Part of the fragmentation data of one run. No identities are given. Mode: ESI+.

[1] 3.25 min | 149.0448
strong (>30%): 73.0472 91.0578 93.0372 121.0284 149.0445
medium (5-30%): 53.0335 65.0392 75.0266 83.9220 138.9860

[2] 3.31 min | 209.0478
strong (>30%): 203.9379
medium (5-30%): 53.9608 104.0356

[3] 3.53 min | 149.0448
strong (>30%): 73.0472 91.0578 93.0368 121.0287 149.0441
medium (5-30%): 65.0392 75.0266 93.0698 96.0691

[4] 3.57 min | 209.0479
strong (>30%): 185.9286 203.9376
medium (5-30%): 53.9031 196.0766

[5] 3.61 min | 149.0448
strong (>30%): 73.0472 91.0578 93.0372 121.0286 149.0447
medium (5-30%): 59.0662 75.0267 89.9395 115.9697

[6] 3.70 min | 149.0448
strong (>30%): 73.0471 91.0578 93.0370 121.0285 149.0446
medium (5-30%): 75.0267 121.0387 145.1236

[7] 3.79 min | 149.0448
strong (>30%): 65.0394 73.0475 91.0580 93.0372 121.0287 149.0442
medium (5-30%): 75.0268 93.0705 104.0457 111.0445

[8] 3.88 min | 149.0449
strong (>30%): 73.0471 91.0577 93.0368 121.0284 149.0450
medium (5-30%): 65.0392 70.0206 75.0269 93.0704

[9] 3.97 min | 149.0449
strong (>30%): 73.0473 91.0579 93.0368 121.0284 149.0449
medium (5-30%): 65.0392 75.0267 93.0705 115.9701 121.0381

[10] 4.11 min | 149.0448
strong (>30%): 73.0472 91.0578 93.0368 121.0287 149.0447
medium (5-30%): 53.9857 65.0391 75.0267 115.9702 121.0381 122.9726

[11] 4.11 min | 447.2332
strong (>30%): 74.0969 133.0647
medium (5-30%): 57.0706

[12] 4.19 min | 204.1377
strong (>30%): 204.1381
medium (5-30%): 57.0706 78.0376 189.1145
weak (<5%): 127.1115

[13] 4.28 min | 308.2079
strong (>30%): 195.0750 196.1806 308.2071
medium (5-30%): 224.9296 264.1701
weak (<5%): 222.8615 285.0064

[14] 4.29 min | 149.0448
strong (>30%): 73.0473 91.0579 93.0369 121.0286 149.0449
medium (5-30%): 65.0392 69.1027 75.0266 121.0381

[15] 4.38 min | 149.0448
strong (>30%): 73.0473 91.0580 93.0368 121.0285 149.0449
medium (5-30%): 65.0390 75.0267 121.0382 124.9341

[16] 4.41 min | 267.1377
strong (>30%): 267.1364
medium (5-30%): 55.0185 69.0339 79.0545 81.0701 117.0701 129.0695 141.0702 153.0696 155.0849 157.1011 179.0852 183.0813 183.1163 191.0849 193.1008 207.1157 221.1307 225.1271 239.1416 243.1000 253.1341

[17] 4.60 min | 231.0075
strong (>30%): 156.0680 193.0338 194.0416 231.0075
medium (5-30%): 166.0230

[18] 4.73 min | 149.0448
strong (>30%): 73.0473 75.0264 91.0577 93.0368 121.0283 149.0444
medium (5-30%): 52.0765 54.0584 65.0390 121.0382

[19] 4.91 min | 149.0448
strong (>30%): 73.0474 91.0578 93.0369 121.0285 149.0452
medium (5-30%): 65.0391 75.0268 85.0365 111.0437

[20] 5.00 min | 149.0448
strong (>30%): 73.0472 75.0265 91.0579 93.0371 121.0284 149.0446
medium (5-30%): 65.0387 121.0387 136.1535

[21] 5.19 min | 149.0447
strong (>30%): 73.0472 91.0578 93.0367 121.0284 149.0450
medium (5-30%): 75.0265 102.9191 121.0385 121.1014 131.8917 142.1646 145.9439

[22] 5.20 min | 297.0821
strong (>30%): 91.0576 266.9998 283.0295
medium (5-30%): 57.0706 73.0471 95.0854 224.9368 225.0434

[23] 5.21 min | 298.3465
strong (>30%): 298.3463
medium (5-30%): 74.0970
weak (<5%): 57.0704 73.0474 149.1770 165.0975 219.1641 267.9991 284.0313

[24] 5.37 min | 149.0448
strong (>30%): 73.0470 91.0578 93.0368 121.0289 149.0449
medium (5-30%): 65.0392 75.0266 121.0384 133.0622 137.9342

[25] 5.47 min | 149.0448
strong (>30%): 73.0471 91.0580 93.0367 121.0285 149.0450
medium (5-30%): 65.0391 75.0267 93.0702 112.1311

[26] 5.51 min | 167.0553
strong (>30%): 53.0779 93.0703 95.0491 114.8525 149.0234 167.0554

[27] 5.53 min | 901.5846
strong (>30%): 86.0968 312.2893 340.2822
medium (5-30%): 187.1447 195.0747 213.0864 552.3640
weak (<5%): 224.9538 294.2783 469.3257 844.0561

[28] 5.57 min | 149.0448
strong (>30%): 91.0580 121.0284 149.0450
medium (5-30%): 65.0392 73.0474 75.0267 93.0369 93.0706 121.0384

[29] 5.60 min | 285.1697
strong (>30%): 171.0138
medium (5-30%): 153.0033 155.0189 221.1022 237.0970

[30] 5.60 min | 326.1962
strong (>30%): 171.0139 237.0971
medium (5-30%): 153.0034 155.0191 221.1024 303.1802

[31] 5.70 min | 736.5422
strong (>30%): 74.0970
medium (5-30%): 57.0706 439.2033 495.2662 551.3273

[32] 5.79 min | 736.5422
strong (>30%): 74.0970
medium (5-30%): 57.0705 439.2037 495.2649 551.3275
weak (<5%): 383.1385

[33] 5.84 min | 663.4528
strong (>30%): 327.0772 383.1400 439.2025 495.2650 551.3274
medium (5-30%): 57.0705 607.3898

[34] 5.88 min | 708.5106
strong (>30%): 383.1400 439.2026 495.2653 551.3274 607.3900
medium (5-30%): 57.0705 303.3164 327.0771 663.4452
weak (<5%): 55.0283

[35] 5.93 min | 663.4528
strong (>30%): 327.0777 383.1402 439.2027 495.2652 551.3279
medium (5-30%): 57.0705 607.3889

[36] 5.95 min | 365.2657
strong (>30%): 365.2656
medium (5-30%): 83.0108 305.2443 309.1966
weak (<5%): 63.0495 222.7759 259.1743 341.2784

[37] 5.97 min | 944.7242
strong (>30%): 383.1400 439.2025 495.2649 551.3278 607.3904
medium (5-30%): 327.0774 663.4540

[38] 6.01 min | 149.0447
strong (>30%): 65.0391 73.0472 79.0546 87.0647 91.0574 93.0376 93.0700 107.0859 121.0281 121.0392 149.0446
medium (5-30%): 74.0963

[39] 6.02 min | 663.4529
strong (>30%): 327.0775 383.1400 439.2025 495.2649 551.3275
medium (5-30%): 57.0705 607.3907

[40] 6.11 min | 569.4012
strong (>30%): 569.4030
medium (5-30%): 285.2975 286.3002
weak (<5%): 179.9049 284.2954 528.9676

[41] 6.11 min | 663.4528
strong (>30%): 327.0775 383.1400 439.2027 495.2650 551.3277
medium (5-30%): 57.0705 607.3906

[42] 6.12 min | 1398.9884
strong (>30%): 439.2035 495.2656 551.3268 607.3902 663.4520
medium (5-30%): 303.3361 327.0785 383.1407
weak (<5%): 1363.9662

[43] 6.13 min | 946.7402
strong (>30%): 383.1400 439.2028 495.2653 551.3280
medium (5-30%): 327.0772 607.3906
weak (<5%): 663.4517

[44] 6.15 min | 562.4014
strong (>30%): 74.0970
medium (5-30%): 57.0705 321.1234 377.1856 433.2492 489.3122
weak (<5%): 265.0614 303.3404

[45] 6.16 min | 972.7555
strong (>30%): 383.1404 439.2028 495.2652 551.3278
medium (5-30%): 218.7844 327.0776 607.3894 663.4497

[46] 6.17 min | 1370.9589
strong (>30%): 439.2025 495.2653 551.3279 607.3910 663.4531
medium (5-30%): 327.0770 383.1402

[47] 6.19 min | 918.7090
strong (>30%): 383.1403 439.2028 495.2654 551.3283
medium (5-30%): 327.0772 607.3910 663.4478

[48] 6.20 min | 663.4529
strong (>30%): 327.0775 383.1401 439.2027 495.2651 551.3278
medium (5-30%): 57.0705 607.3907
weak (<5%): 55.0281 251.0466

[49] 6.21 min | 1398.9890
strong (>30%): 439.2026 495.2654 551.3294 607.3905 663.4537
medium (5-30%): 327.0777 383.1400

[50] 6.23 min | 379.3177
strong (>30%): 83.0108 379.3180
medium (5-30%): 218.9793 319.2937
weak (<5%): 303.3382 363.7144

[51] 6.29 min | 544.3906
strong (>30%): 74.0970 303.3252
medium (5-30%): 57.0706 206.0518 359.1745 386.2285 415.2441 471.2999

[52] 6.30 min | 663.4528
strong (>30%): 327.0777 383.1402 439.2028 495.2652 551.3279
medium (5-30%): 57.0705 607.3901
weak (<5%): 55.0281 86.0968

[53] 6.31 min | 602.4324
strong (>30%): 74.0969
medium (5-30%): 57.0705 220.2782 305.0922 361.1551 417.2173 473.2797

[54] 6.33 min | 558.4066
strong (>30%): 74.0969
medium (5-30%): 57.0705 317.1298 373.1922 429.2541 485.3179

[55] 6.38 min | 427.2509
strong (>30%): 213.0063 214.9855 229.0013 247.0116 427.2511
medium (5-30%): 81.0703 197.0115 198.9907 218.9341 230.9810 231.0186 232.9960 248.9913 265.0734 279.0895 281.0689 295.0846 297.0634
weak (<5%): 217.0007

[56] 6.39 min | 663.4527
strong (>30%): 327.0775 383.1411 439.2029 495.2654 551.3275
medium (5-30%): 55.0283 57.0706 74.0968 224.0302 607.3871

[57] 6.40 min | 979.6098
strong (>30%): 521.3147
medium (5-30%): 220.7791 327.0971 481.2790

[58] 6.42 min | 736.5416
strong (>30%): 74.0969
medium (5-30%): 57.0705 439.2025 495.2652 551.3278

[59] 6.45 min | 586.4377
strong (>30%): 74.0969 457.2860
medium (5-30%): 57.0705 345.1606 401.2234 513.3485

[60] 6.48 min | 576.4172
strong (>30%): 74.0970
medium (5-30%): 57.0706 251.0496 303.3349 447.2585
weak (<5%): 62.9009 362.0768

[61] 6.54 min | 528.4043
strong (>30%): 57.0704 74.0969
medium (5-30%): 57.0736 112.9472 165.1531 181.9894 196.1304 267.2762 303.3354 349.2163 353.2095 359.1731 360.1813 368.2326 416.2390 472.3045

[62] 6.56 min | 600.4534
strong (>30%): 74.0969 471.3017
medium (5-30%): 57.0705 359.1766 415.2388 527.3646

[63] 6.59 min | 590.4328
strong (>30%): 74.0970
medium (5-30%): 57.0705 251.0468 307.1086 363.1691

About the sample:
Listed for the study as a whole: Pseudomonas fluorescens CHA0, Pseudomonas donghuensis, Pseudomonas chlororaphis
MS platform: Q Exactive HF
Study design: Three plant-growth-promoting Pseudomonas strains and their Tn5 mutants were extracted with dichloromethane and profiled by LC-MS/MS. The design compares mutants with wild types to identify metabolites controlled by the GacS/GacA two-component system.
Preparation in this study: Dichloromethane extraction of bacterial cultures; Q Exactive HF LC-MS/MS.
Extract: dichloromethane
Project: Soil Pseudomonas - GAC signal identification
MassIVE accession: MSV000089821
